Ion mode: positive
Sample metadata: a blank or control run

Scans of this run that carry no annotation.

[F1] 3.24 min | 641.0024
640.9993,100
602.0269,28
341.9627,18
539.8119,17
471.1109,15
456.2715,14
554.7028,14
547.8278,14
165.0034,13
381.4381,13
497.3925,13
482.3778,13
622.0266,13
336.8897,12

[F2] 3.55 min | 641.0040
641.0096,100
579.0380,16
337.1016,15
518.9905,15
274.9636,14
446.0393,13
507.8865,12
576.9466,12
598.2295,12
490.8047,11
453.9842,10
389.0123,10
513.0287,10
514.8737,10

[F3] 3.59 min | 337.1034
337.1028,100
335.1631,10
272.9978,10
202.9680,9
295.1951,8
295.8633,8
313.2069,8
332.2190,8
253.8553,7
335.2226,7
274.9331,7
181.0487,7
272.9670,7
306.7893,6

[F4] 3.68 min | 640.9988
641.0048,100
600.1086,42
602.0259,38
240.0342,36
582.5368,32
517.0331,30
621.9097,29
467.2302,28
311.9463,27
583.0253,26
154.0109,25
318.8778,25
379.8878,25
535.9330,25

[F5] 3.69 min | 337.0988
335.1696,100
335.1957,93
139.1233,83
120.9810,76
332.2155,76
193.0500,68
211.9797,68
321.8005,66
192.9818,63
315.2143,56
298.9820,54
291.0883,51
187.9499,49
183.0074,46

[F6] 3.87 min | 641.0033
641.0078,100
602.0171,41
246.9338,24
472.5391,23
393.1738,22
582.9946,21
622.0253,21
603.0156,21
248.9829,20
198.0463,19
601.3104,19
309.0422,19
330.0668,18
483.7966,18

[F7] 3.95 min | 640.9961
602.0250,100
375.0228,49
622.0414,38
482.7805,32
576.0106,29
588.8374,28
447.9438,27
492.3995,27
273.0678,25
427.0708,25
468.3800,25
603.0538,25
227.9227,24
387.1775,24

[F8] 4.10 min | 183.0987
141.9572,100
159.9686,88
183.0984,20
89.9371,15
177.9718,15
90.9478,11
111.9476,10
131.9756,8
97.9696,8
176.9810,8
142.9545,7
174.8241,7
99.9472,7
119.9559,7

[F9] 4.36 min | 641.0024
641.0045,100
602.0197,42
560.9766,32
562.0650,32
267.9372,29
411.0570,29
610.4256,26
493.0681,25
622.0034,23
209.9539,22
310.0174,22
343.9335,22
401.0688,22
581.0056,22

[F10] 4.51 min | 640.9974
602.0219,100
292.9045,51
227.1618,49
602.4794,49
613.8335,49
262.9723,44
506.5027,41
562.0054,41
482.4688,40
553.9370,39
234.9553,37
312.1203,37
536.9843,37
124.0091,36

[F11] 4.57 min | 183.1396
141.9575,100
159.9735,18
183.1357,13
90.9451,8
97.0298,6
100.9452,6
161.1015,6
123.0407,6
125.9593,6
159.0553,5
123.1133,5
113.9626,5
142.9538,5
112.9568,5

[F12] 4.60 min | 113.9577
90.9454,100
100.9410,30
80.9920,11

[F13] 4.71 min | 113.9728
90.9455,100
108.9574,19
100.9416,10
99.0012,8

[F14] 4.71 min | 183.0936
141.9584,100
159.9668,86
113.9637,36
161.9708,12
118.9398,11
89.9376,10
148.9702,9
84.9563,9
141.9290,9
90.9478,8
150.9528,8
120.9788,7
125.0588,7
114.9545,7

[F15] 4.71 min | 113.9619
113.9625,100
90.9456,52
100.9424,16
96.0415,2
108.9560,2

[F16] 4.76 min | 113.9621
113.9626,100
90.9457,48
100.9422,17
108.9573,8
88.9529,4
97.0710,4

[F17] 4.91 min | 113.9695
90.9461,100
100.9418,83
108.9569,34
99.0065,22
90.0037,18

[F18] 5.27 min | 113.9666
113.9629,100
90.9467,42
100.9412,33
101.9414,6
98.0037,5
85.0262,5
90.9238,5
104.9261,4
108.9636,4
79.0569,4

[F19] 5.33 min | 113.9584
90.9465,100
100.9410,34
108.9598,14
101.9412,5

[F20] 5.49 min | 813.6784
184.0730,100
813.6816,37
294.9358,6
193.0093,5
177.0298,5
399.8683,5
195.0988,5
308.9226,5
405.0176,5
765.7007,5
622.0185,5
704.8620,5
811.5682,4
125.0024,4

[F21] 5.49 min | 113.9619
113.9619,100
90.9455,65
100.9409,42
90.9951,5
108.9561,4

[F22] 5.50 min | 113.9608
113.9633,100
90.9458,43
100.9407,31
108.9560,8
99.0309,3

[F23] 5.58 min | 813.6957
184.0732,100
813.6878,49
622.0231,8
185.0764,8
775.0923,6
771.9626,5
585.8176,5
729.9615,4
447.1593,4
733.1322,4
690.2107,4
104.1060,4
246.0078,4
711.1085,4

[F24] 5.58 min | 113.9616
113.9618,100
90.9453,31
100.9418,15
108.9552,9
90.9101,4

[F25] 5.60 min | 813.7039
184.0735,100
185.0741,13
125.0004,9
731.9126,8
789.9628,6
574.2175,6
456.0146,6
407.1336,5
729.9449,5
479.7534,5
605.4432,5
728.9738,5
361.8145,5
375.8687,5

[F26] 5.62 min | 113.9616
113.9624,100
90.9454,77
100.9412,10
108.9523,3
101.9379,3

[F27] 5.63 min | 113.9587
113.9621,100
90.9461,53
100.9424,18
109.9630,3
91.9474,2

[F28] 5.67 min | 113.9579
90.9456,100
100.9421,26
108.9570,6
74.9392,4

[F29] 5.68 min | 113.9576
90.9463,100
100.9415,54
108.9565,16
99.9957,7

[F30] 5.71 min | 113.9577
90.9452,100
100.9419,69
108.9556,6
100.0027,6
86.0927,5

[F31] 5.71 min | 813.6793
184.0731,100
813.6819,21
124.9995,7
185.0784,5
602.0138,5
104.1006,5
98.9851,4
328.9760,4
628.9229,3
425.3010,3
484.7573,3
86.0946,3
149.0531,3
262.2476,3

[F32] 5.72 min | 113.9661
90.9466,100
100.9402,72
108.9592,14
102.0068,11
103.9375,7

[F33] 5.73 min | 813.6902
184.0734,100
813.6854,42
185.0793,7
350.9863,6
264.2624,5
184.0490,5
86.0929,5
567.9962,5
124.9954,4
644.0118,4
184.1064,4
394.9602,4
742.8340,4
622.0186,4

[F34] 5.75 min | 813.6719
184.0726,100
185.0767,6
124.9975,5
425.8210,4
740.1717,4
541.9130,4
211.9461,4
384.9532,4
549.9606,4
163.9855,3
184.8818,3
527.0789,3
555.2612,3
406.2803,3

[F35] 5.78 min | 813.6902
184.0720,100
813.6866,28
412.9817,4
729.9449,4
270.9747,4
480.7769,4
777.1774,4
299.3004,4
622.0396,4
784.1805,4
797.4528,3
421.0381,3
594.4023,3
718.2137,3

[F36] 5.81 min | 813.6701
184.0730,100
124.9976,7
184.0446,6
519.9967,5
535.2454,4
279.2412,4
426.1233,4
476.7844,4
718.4209,4
596.0437,4
622.0636,4
459.0436,4
546.5657,4
341.0109,3

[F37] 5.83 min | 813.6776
184.0739,100
813.6868,37
185.0746,5
239.0459,3
124.9999,3
154.1136,3
562.5176,3
731.8016,3
738.8359,3
558.0842,2
645.0162,2
623.0369,2
740.9725,2
749.3218,2

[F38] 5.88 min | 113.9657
113.9626,100
90.9459,45
100.9418,7
108.9586,6
110.9603,1

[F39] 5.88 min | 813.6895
184.0720,100
813.6830,36
124.9995,10
185.0772,7
711.9371,4
788.7574,4
778.2725,4
86.0971,4
670.6364,4
732.3711,3
441.7881,3
270.8961,3
795.6909,3
210.8959,3

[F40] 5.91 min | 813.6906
184.0721,100
813.6839,42
185.0789,9
622.0364,4
455.9883,4
386.3566,3
729.8929,3
168.8671,3
370.6774,3
521.6431,3
371.0276,3
643.6671,3
793.1463,3
513.2018,3

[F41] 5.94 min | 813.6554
184.0729,100
185.0810,7
86.0974,5
657.0586,3
330.0557,3
476.2849,3
797.7549,3
693.5916,3
458.0182,2
489.9817,2
537.3693,2
678.1992,2
740.5092,2
327.1227,2

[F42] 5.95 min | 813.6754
184.0732,100
813.6863,21
622.0240,4
124.9935,3
795.6658,3
86.0927,3
729.9487,3
796.5478,3
584.7717,2
478.0009,2
185.0947,2
810.4312,2
750.3201,2

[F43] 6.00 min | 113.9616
113.9624,100
90.9462,37
100.9406,23
90.9954,3
89.9563,3
108.9579,2

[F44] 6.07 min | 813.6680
184.0729,100
622.0326,7
185.0784,4
601.3317,4
458.0152,3
714.3922,3
670.7157,3
297.0311,2
373.0207,2
184.0296,2
373.8943,2
652.7509,2
86.0948,2
313.2028,2

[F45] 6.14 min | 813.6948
184.0731,100
813.6896,36
185.0791,6
622.0225,6
729.9431,4
183.9472,2
124.9934,2
553.7647,2
291.2824,2
451.3068,2
478.7636,2
678.9784,2
701.6369,2
444.3369,2

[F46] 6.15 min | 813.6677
184.0739,100
185.0750,9
124.9991,4
771.9870,3
298.0730,2
600.7106,2
729.9536,2
723.9440,2

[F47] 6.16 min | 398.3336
115.9579,100
367.0013,70
356.9940,57
377.0006,42
378.0017,22
368.0013,21
133.9679,20
335.9919,19
229.9243,13
325.9882,11
346.9893,11
336.9882,10
376.0052,9
289.9440,9

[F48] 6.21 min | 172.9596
131.9289,100
149.9394,80
133.9277,15
132.9332,8
132.0044,6
167.9565,5
172.9591,5
155.9837,4
90.9025,4
133.0149,4
144.9767,3
151.9345,3
151.9850,3
128.1457,3

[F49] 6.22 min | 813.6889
184.0730,100
813.6921,30
124.9982,5
729.9238,4
185.0755,4
377.9424,3
184.0308,3
741.6080,3
673.4548,2
416.7051,2
702.1600,2
432.3163,2
456.7543,2
463.7453,2

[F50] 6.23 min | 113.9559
90.9459,100
100.9429,55
108.9578,11
83.0602,5
88.9496,4
92.8625,3

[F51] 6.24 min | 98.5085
87.0021,100
96.0073,46
97.0081,22
77.9962,15
90.9485,8

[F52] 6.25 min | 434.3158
425.2975,100
425.8018,59
256.0088,30
413.2980,20
426.3040,19
184.0783,17
182.9547,16
151.0362,15
432.3024,15
397.9339,14
251.9876,13
349.9330,13
362.8354,13
282.8881,13

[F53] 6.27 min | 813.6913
184.0733,100
813.6857,58
185.0758,12
124.9997,5
86.0920,5
230.9822,2
314.0830,2
746.9897,2
409.7907,2
701.2316,2
736.7449,2
726.9484,2

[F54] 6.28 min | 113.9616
113.9629,100
90.9455,51
100.9406,17
108.9570,4
89.9592,3

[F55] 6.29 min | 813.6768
184.0740,100
185.0766,9
729.9332,3
737.2560,2
186.0789,2

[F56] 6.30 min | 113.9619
113.9624,100
90.9462,40
100.9414,32
108.9569,3
91.9477,3
79.0565,2
81.9907,2
90.9222,2
99.9339,1

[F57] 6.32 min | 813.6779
184.0732,100
813.6852,34
185.0776,5
124.9966,4
86.0935,4

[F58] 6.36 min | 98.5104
87.0025,100
96.0085,23
77.9957,12
97.0070,12
82.9961,11

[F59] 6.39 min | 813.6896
184.0728,100
813.6819,46
124.9988,10
185.0793,6
729.9251,4
186.0732,3
184.2079,3

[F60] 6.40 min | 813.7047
184.0733,100
124.9990,5
86.0942,4
185.0751,3
479.2497,2
729.9144,2

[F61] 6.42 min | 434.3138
425.2988,100
425.8076,72
264.2672,46
237.9969,41
184.0701,32
256.0066,24
423.1519,22
81.0660,21
180.9119,19
430.3105,16
384.8192,16
322.3899,15
157.1239,15
319.8534,15

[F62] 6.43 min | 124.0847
113.9621,100
99.9461,60
124.0858,50
90.9447,31
114.9639,15
98.9379,12
117.9595,10
115.9411,8
101.9490,7
117.9490,6
80.0465,6
100.9474,6
105.9333,6
81.9355,5

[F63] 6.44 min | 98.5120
87.0033,100
77.9964,47
96.0084,31
90.9435,14
97.0073,11
95.0118,11
89.9368,10
86.0039,10
94.9983,8
93.9986,8
82.9965,7

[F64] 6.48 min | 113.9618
113.9619,100
90.9456,78
100.9415,31
108.9569,5
100.9194,5
90.0002,4
92.9503,3
108.9321,3
101.9422,3
83.0586,2

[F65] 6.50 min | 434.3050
434.3068,100
425.8044,31
184.0723,21
237.9975,12
256.0067,10
413.3050,9
425.3070,9
339.1998,7
423.2891,6
262.2600,6
83.0857,6
261.8797,5
313.1738,5
180.9734,5

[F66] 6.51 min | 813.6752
184.0733,100
813.6843,23
185.0737,5
124.9993,4

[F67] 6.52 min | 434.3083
425.3025,100
434.3050,93
264.2665,28
426.2945,24
425.7980,20
256.8879,12
424.7967,12
310.0569,10
387.9781,10
432.3298,10
427.2733,9
431.7730,9
413.3051,9
390.0514,9

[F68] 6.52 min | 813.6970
184.0730,100
185.0769,10

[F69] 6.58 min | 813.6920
184.0732,100
813.6871,34
185.0741,6
124.9966,4

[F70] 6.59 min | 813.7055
184.0730,100
185.0788,6
124.9988,3

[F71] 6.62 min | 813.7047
184.0732,100
124.9992,4
185.0819,3

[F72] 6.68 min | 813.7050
184.0734,100
124.9964,5
86.0946,4
185.0768,3

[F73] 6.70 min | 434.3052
434.3041,100
425.2978,63
425.7963,39
426.3061,22
237.9932,15
184.0715,13
264.2664,10
256.0026,9
426.8015,8
413.3116,7
432.2973,7
303.1737,6
160.9887,5
375.7592,5

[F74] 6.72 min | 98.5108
87.0020,100
96.0078,15
95.0219,6
77.9957,6
78.9973,4

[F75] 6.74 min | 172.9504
131.9294,100
149.9398,58
90.9008,15
133.9320,6
132.9342,5
151.9382,5
141.0590,4
150.9466,4
158.9595,4
167.9523,4
132.9815,3
128.1145,3
125.9736,2
130.9310,2

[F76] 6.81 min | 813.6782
184.0729,100
813.6828,26
185.0774,8
124.9979,7
86.0942,3

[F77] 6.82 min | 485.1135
485.1150,100
326.0981,13
299.0937,10
414.1096,10
282.2916,9
428.1024,9
434.7940,9
468.7185,8
476.7126,8
318.8763,8
446.2234,8
187.0314,8
450.1183,8
455.1724,8

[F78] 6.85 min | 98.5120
87.0021,100
96.0086,21
77.9973,14
88.0047,8
86.0058,7
90.9445,7
97.0061,5
82.9915,3
89.9383,3

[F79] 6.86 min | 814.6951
184.0730,100
814.6876,13
185.0774,6
86.0960,3
125.0005,3

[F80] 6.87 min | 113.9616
113.9621,100
90.9462,46
100.9414,34
108.9573,9
90.0044,5
106.9378,2
102.9428,2

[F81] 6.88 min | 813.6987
184.0737,100
125.0002,5
185.0782,4

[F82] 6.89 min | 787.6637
184.0738,100
787.6708,52
785.4382,6
156.9780,5
124.9995,5
289.8585,4
699.1747,4
427.1305,4
691.9979,4
185.9805,4
691.6593,4
288.9284,3
433.3032,3
725.4738,3

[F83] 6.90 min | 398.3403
366.9973,100
115.9583,76
377.0043,54
356.9962,42
133.9699,19
291.9324,14
113.9616,14
335.9931,13
243.9355,11
316.9910,11
346.9891,9
245.9400,9
325.9842,8
367.9943,8

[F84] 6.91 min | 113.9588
113.9628,100
90.9450,54
100.9417,22
108.9569,7
90.9206,3
106.9603,2

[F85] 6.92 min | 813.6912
184.0730,100
813.6840,31
185.0771,10
124.9978,5
86.0962,2

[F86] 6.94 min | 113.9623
113.9624,100
90.9459,44
100.9425,22
108.9570,5
89.9620,1
108.0072,1
99.9566,1
83.0624,1
80.9927,1
104.0272,1

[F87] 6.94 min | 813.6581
184.0733,100
185.0779,9
124.9993,5

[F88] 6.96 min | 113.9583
113.9622,100
90.9457,62
100.9415,36
87.0096,3
110.9622,2
109.9580,2
86.9920,2
91.0241,2

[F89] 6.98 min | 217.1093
151.9396,100
133.9271,99
174.9573,51
135.9236,24
184.0693,24
160.9515,20
176.9581,18
192.9954,17
92.9001,14

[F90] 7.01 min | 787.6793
184.0731,100
787.6705,27
124.9996,11
176.9684,5
768.4835,5
647.8217,5
360.6648,4
413.2919,4
741.6044,4
307.0870,4
498.9329,4
156.9901,4
648.9865,4
679.9298,4

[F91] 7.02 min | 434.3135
425.3016,100
425.8019,43
184.0728,35
256.0041,33
426.2999,19
264.2713,14
237.9991,14
424.8147,14
293.1771,12
424.3025,9
302.1872,9
185.0799,9
214.9425,8
277.9636,7
